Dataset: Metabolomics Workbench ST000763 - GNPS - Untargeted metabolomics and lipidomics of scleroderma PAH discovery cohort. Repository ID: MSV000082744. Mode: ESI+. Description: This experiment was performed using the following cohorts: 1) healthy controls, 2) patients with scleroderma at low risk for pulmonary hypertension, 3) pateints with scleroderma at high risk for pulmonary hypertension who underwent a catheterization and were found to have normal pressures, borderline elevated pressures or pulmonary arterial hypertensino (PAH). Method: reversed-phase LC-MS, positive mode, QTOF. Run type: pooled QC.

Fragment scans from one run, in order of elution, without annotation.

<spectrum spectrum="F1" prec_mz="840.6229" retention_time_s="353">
<mzs>184.0734 782.5687 840.6163</mzs>
<intensities>106 999 270</intensities>
</spectrum>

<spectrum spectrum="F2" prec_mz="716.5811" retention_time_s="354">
<mzs>184.0736 252.2712 264.2684 272.2588 506.4921 518.4952 520.5131 536.5032 554.5161 575.4941 698.5560</mzs>
<intensities>649 30 227 31 72 332 43 376 42 78 999</intensities>
</spectrum>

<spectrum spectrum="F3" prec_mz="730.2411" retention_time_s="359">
<mzs>125.0004 184.0738 185.0770 712.5806 728.2661</mzs>
<intensities>28 999 220 63 21</intensities>
</spectrum>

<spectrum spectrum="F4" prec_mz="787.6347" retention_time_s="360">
<mzs>184.0721 185.0806 186.0819 187.0858 727.5755 728.4643 728.4979 729.5869</mzs>
<intensities>444 60 68 32 84 195 21 999</intensities>
</spectrum>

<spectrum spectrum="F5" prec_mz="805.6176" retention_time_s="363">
<mzs>184.0729 622.4847 746.4825 782.5665 783.5765 787.6096 805.6202</mzs>
<intensities>268 17 23 30 7 10 999</intensities>
</spectrum>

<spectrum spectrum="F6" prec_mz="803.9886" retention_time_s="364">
<mzs>184.0729 185.0755 621.4853 745.4781 758.5710 782.5691 783.5681 784.5782</mzs>
<intensities>566 63 213 207 45 740 999 426</intensities>
</spectrum>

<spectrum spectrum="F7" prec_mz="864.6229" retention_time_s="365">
<mzs>184.0736 522.5242 540.5354 806.5680 864.6260</mzs>
<intensities>93 55 130 999 361</intensities>
</spectrum>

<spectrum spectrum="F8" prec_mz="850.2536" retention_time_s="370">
<mzs>147.0682 207.0308 221.0860 223.0643 266.9991 281.0521 297.0835 341.0182 355.0698 371.1005 415.0470 429.0877 445.1196 503.1085 519.1353 577.1308 799.2009 815.2109 847.5182 850.2525</mzs>
<intensities>8 11 15 36 34 98 31 94 356 278 12 149 176 51 29 24 10 127 10 999</intensities>
</spectrum>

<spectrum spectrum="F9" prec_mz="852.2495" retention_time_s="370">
<mzs>223.0630 266.9986 281.0514 282.0536 283.0512 297.0823 341.0179 342.0161 343.0124 355.0696 356.0699 357.0692 371.1021 372.1029 373.0992 429.0884 430.0860 431.0886 445.1217 446.1192 447.1140 503.1006 504.1105 505.1095 520.1299 577.1182 817.2083 852.2507</mzs>
<intensities>18 27 55 23 29 20 56 30 38 183 106 124 125 81 102 58 30 65 67 52 72 16 15 28 18 22 154 999</intensities>
</spectrum>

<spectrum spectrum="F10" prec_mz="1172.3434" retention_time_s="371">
<mzs>184.0711 621.4805 721.4868 745.4799 745.5031 758.5650 758.6052 759.5632 780.5078 780.5578 781.5532 782.5388 782.5750 782.6084 783.5515 783.5729 783.6155 792.5548 792.5880 793.5897 804.5519 805.5463 805.5637 805.5866 806.5804 809.5775 809.5975 1172.3296</mzs>
<intensities>171 54 87 117 77 881 59 352 75 672 177 244 639 113 90 60 79 72 76 91 999 53 42 31 134 107 31 759</intensities>
</spectrum>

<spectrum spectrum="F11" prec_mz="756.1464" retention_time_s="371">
<mzs>125.0030 184.0726 185.0777 186.0811 575.5006 615.5377</mzs>
<intensities>51 999 155 42 134 50</intensities>
</spectrum>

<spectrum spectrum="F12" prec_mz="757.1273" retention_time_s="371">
<mzs>184.0723 185.0777 186.0772 754.5250 754.6025</mzs>
<intensities>999 202 135 52 52</intensities>
</spectrum>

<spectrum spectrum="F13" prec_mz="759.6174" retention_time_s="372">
<mzs>86.0974 124.9998 166.0626 184.0722 184.8573 184.9644 185.0743 496.3391 497.3425 503.3321 576.5068 757.1500</mzs>
<intensities>52 120 23 999 75 32 809 30 48 22 28 221</intensities>
</spectrum>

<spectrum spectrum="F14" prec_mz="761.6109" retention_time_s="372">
<mzs>125.0005 184.0736 185.0769 186.0783 187.0810 759.1448</mzs>
<intensities>35 999 559 444 68 62</intensities>
</spectrum>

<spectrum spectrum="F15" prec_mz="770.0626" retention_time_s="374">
<mzs>184.0730 597.4843 598.4843 721.4755 722.4822 758.5709 759.5732 760.5748 770.0638</mzs>
<intensities>999 42 38 43 27 482 426 43 147</intensities>
</spectrum>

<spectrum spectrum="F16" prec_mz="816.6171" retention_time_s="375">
<mzs>184.0735 630.5566 631.5572 675.5362 758.5698 784.5826 808.5860</mzs>
<intensities>366 24 138 30 999 39 516</intensities>
</spectrum>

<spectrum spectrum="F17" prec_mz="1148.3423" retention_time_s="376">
<mzs>184.0700 184.0846 692.5191 692.5556 693.5430 693.5625 693.5924 694.5702 731.6058 746.5686 758.5663 758.5994 759.5471 780.5237 780.5578 780.6006 781.5769 784.5682 784.5942 784.6211 785.5574 785.6028 786.5803 790.5814 806.5931</mzs>
<intensities>139 36 40 365 265 85 35 60 62 322 999 314 183 42 308 64 42 234 383 43 43 596 107 64 151</intensities>
</spectrum>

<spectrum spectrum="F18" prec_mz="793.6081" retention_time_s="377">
<mzs>184.0743 185.0773 652.5307 784.5848 785.5880 786.5909</mzs>
<intensities>291 40 25 999 979 106</intensities>
</spectrum>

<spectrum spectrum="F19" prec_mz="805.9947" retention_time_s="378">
<mzs>146.9823 184.0741 185.0775 601.5203 623.4999 747.4897 784.5825 785.5880 786.5886 803.9955</mzs>
<intensities>54 657 41 122 630 812 691 999 536 27</intensities>
</spectrum>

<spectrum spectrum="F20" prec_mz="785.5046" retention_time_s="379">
<mzs>86.0987 125.0007 184.0733 184.9618 185.0757 602.5240 783.0817</mzs>
<intensities>40 93 999 37 403 27 175</intensities>
</spectrum>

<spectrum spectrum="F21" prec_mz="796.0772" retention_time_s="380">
<mzs>184.0738 623.5014 624.5042 747.4928 748.4916 784.5836 785.5872 786.5914 790.5698 796.0759</mzs>
<intensities>999 55 49 84 63 639 551 47 101 122</intensities>
</spectrum>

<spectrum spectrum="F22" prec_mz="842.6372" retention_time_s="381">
<mzs>184.0735 784.5831 842.6327</mzs>
<intensities>119 999 283</intensities>
</spectrum>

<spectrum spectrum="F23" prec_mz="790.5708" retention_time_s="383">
<mzs>184.0739 550.3306 605.5499 649.5196 790.5699</mzs>
<intensities>152 6 7 300 999</intensities>
</spectrum>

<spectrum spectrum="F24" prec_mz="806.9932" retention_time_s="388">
<mzs>146.9825 184.0725 185.0840 601.5141 601.5295 623.4794 623.5036 624.4833 624.5215 734.5687 747.4653 747.4891 748.5021 784.5712 785.5815 786.5841 789.6358 792.5984 794.5571 794.5853 795.5753 798.5903 804.0021</mzs>
<intensities>41 999 40 67 33 82 278 47 92 45 62 265 64 101 237 114 66 53 42 40 44 46 78</intensities>
</spectrum>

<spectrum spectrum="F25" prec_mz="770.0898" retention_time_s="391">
<mzs>125.0008 184.0739 185.0769 186.0784 580.5381 581.5425</mzs>
<intensities>36 999 241 60 27 31</intensities>
</spectrum>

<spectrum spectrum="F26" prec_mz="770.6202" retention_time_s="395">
<mzs>184.0732 185.0762 186.0773 629.5388 760.5816 761.5869 762.5893 763.5897</mzs>
<intensities>999 206 79 32 237 474 494 201</intensities>
</spectrum>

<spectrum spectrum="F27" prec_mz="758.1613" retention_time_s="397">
<mzs>125.0005 184.0734 185.0763 740.6151</mzs>
<intensities>27 999 114 34</intensities>
</spectrum>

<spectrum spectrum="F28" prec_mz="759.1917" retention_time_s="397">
<mzs>124.9995 184.0735 185.0758 186.0785</mzs>
<intensities>22 999 217 59</intensities>
</spectrum>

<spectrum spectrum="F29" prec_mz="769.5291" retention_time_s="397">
<mzs>184.0737 185.0766 580.5381 628.5380 760.5850 761.5879 762.5898</mzs>
<intensities>583 90 62 138 999 879 32</intensities>
</spectrum>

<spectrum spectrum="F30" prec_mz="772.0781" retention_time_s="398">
<mzs>125.0001 146.9806 184.0733 185.0764 186.0778 577.5176 599.5031 600.4964 723.4945 724.4977 760.5829 761.5883 762.5919 772.0761</mzs>
<intensities>27 21 999 146 30 27 64 46 95 83 700 642 54 194</intensities>
</spectrum>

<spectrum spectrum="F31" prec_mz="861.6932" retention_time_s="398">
<mzs>184.0735 219.1748 760.5826 761.5833 762.5808 844.5452</mzs>
<intensities>200 76 999 87 21 119</intensities>
</spectrum>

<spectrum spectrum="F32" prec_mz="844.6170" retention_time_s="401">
<mzs>184.0738 786.6003</mzs>
<intensities>119 999</intensities>
</spectrum>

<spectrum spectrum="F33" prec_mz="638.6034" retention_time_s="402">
<mzs>223.0508 279.1163 283.2640 311.2953 335.1732 397.0551 453.1253 509.1880 565.2471 621.3127 636.5544 638.6099</mzs>
<intensities>13 14 107 120 14 16 14 58 51 285 16 999</intensities>
</spectrum>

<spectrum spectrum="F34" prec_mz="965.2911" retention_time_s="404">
<mzs>59.0629 786.6089 810.6005 811.5864 965.2900</mzs>
<intensities>76 243 380 47 999</intensities>
</spectrum>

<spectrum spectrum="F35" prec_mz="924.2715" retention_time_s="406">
<mzs>147.0594 184.0747 223.0633 281.0343 281.0478 281.0622 341.0189 355.0679 371.0951 371.1149 429.0894 445.1246 503.0945 519.1458 782.5806 786.5942 786.6253 809.6661 810.5911 811.5826 811.6144 837.5782 837.6175 889.2312 889.2670 907.5338 907.6508 924.2762</mzs>
<intensities>16 60 15 17 41 9 108 257 147 55 229 152 15 53 9 206 15 94 25 31 31 19 213 79 49 20 30 999</intensities>
</spectrum>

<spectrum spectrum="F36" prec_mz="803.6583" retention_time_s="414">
<mzs>184.0732 185.0762 413.2675 744.5922 745.5936 803.6548</mzs>
<intensities>240 18 67 52 627 999</intensities>
</spectrum>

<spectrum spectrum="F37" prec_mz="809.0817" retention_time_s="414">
<mzs>184.0737 604.5367 625.5142 626.5218 749.5091 750.5121 786.6017 809.0710</mzs>
<intensities>999 28 80 107 79 121 44 62</intensities>
</spectrum>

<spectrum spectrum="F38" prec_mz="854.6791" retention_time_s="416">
<mzs>184.0727 796.6191</mzs>
<intensities>109 999</intensities>
</spectrum>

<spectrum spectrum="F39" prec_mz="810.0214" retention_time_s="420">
<mzs>184.0730 185.0759 625.5141 626.5197 651.5205 750.5168 775.5222 781.6501 784.5814 785.5876 786.6078 800.6117 806.5742 807.6199</mzs>
<intensities>999 20 20 42 20 25 28 21 121 109 27 29 26 34</intensities>
</spectrum>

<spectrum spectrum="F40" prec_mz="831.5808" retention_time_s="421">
<mzs>184.0726 185.0751 186.0774 506.3649 528.3500 603.5350 629.5510 630.5534 648.5854 689.4443 744.5466 744.5839 772.5605 772.6196 773.6241 796.6590 810.6253 812.6310 813.6538 820.6139 831.5925</mzs>
<intensities>244 47 14 43 54 49 29 13 26 12 41 68 62 72 591 21 13 39 20 22 999</intensities>
</spectrum>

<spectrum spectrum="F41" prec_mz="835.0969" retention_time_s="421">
<mzs>146.9821 184.0723 281.0532 341.0137 342.0150 355.0677 356.0746 371.1025 372.1041 429.0886 430.0914 445.1202 446.1188 491.2589 629.5516 630.5587 651.5322 652.5342 747.6205 775.5209 776.5289 799.5182 812.6206 813.6185 814.6041 832.5944 832.9194 835.0978</mzs>
<intensities>90 204 42 32 25 118 72 103 66 50 54 42 81 25 99 104 669 731 28 660 999 26 110 70 27 32 36 312</intensities>
</spectrum>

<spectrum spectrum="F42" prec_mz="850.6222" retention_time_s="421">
<mzs>184.0732 185.0761 762.5994 763.6021 768.5814 790.5031 791.4992 850.6218</mzs>
<intensities>147 17 109 855 19 46 58 999</intensities>
</spectrum>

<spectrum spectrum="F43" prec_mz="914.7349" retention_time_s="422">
<mzs>184.0725 772.6238 786.6038 812.6064 812.6514 813.6136 814.6156 814.6348 827.6417 832.5599 832.5831 854.6073 914.7414</mzs>
<intensities>117 45 39 251 24 999 22 43 54 47 22 22 131</intensities>
</spectrum>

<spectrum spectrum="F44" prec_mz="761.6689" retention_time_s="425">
<mzs>125.0003 184.0738 185.0768 186.0781 743.6308 759.2111</mzs>
<intensities>23 999 376 152 79 28</intensities>
</spectrum>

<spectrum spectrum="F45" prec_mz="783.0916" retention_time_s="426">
<mzs>146.9814 184.0744 185.0761 355.3206 559.5678 577.5943 598.5350 598.5623 599.5559 600.5522 641.5497 642.5599 722.5251 722.5566 723.5475 724.5471 724.5757 725.5101 759.6408 760.6430 762.5803 762.6096 763.5844 763.6117 783.0822</mzs>
<intensities>25 452 46 55 35 21 52 92 781 233 84 199 30 108 999 384 46 75 79 24 20 95 51 121 97</intensities>
</spectrum>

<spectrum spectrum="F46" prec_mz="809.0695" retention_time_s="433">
<mzs>146.9797 184.0741 580.5231 580.5480 581.5505 585.5721 585.5874 624.5722 625.5702 626.5759 720.5519 721.5582 748.5314 748.5574 749.5593 750.5715 751.5375 752.5729 785.6243 788.5965 788.6284 789.6091 789.6476 806.0356 809.0578</mzs>
<intensities>30 410 211 88 118 30 44 156 755 76 49 33 33 287 999 116 117 50 86 69 103 206 69 52 35</intensities>
</spectrum>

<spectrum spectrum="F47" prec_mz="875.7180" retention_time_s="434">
<mzs>184.0736 788.6133 817.6407</mzs>
<intensities>140 999 51</intensities>
</spectrum>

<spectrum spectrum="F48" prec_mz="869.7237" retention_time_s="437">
<mzs>184.0734 684.5997 782.5649 784.5899 784.6314 796.6011 811.6639</mzs>
<intensities>136 27 46 22 29 22 999</intensities>
</spectrum>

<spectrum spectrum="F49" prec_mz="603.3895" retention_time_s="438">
<mzs>88.1142 89.1173 279.1230 369.3455 370.3533 585.5763 585.6412 586.3160</mzs>
<intensities>999 310 187 80 81 68 236 101</intensities>
</spectrum>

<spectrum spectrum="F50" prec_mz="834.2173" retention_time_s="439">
<mzs>184.0738 223.0637 267.0002 281.0526 297.0819 341.0191 355.0714 371.1017 429.0891 445.1208 605.5516 606.5509 650.5789 651.5880 747.5670 747.5900 774.5801 775.5820 776.6099 834.2217</mzs>
<intensities>88 27 33 59 22 78 266 322 123 171 14 35 109 273 19 15 115 442 15 999</intensities>
</spectrum>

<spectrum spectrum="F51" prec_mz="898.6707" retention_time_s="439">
<mzs>184.0734 797.6274 798.6340 811.6661 815.6291 839.6296 840.6422 898.6658</mzs>
<intensities>157 11 16 479 34 16 207 999</intensities>
</spectrum>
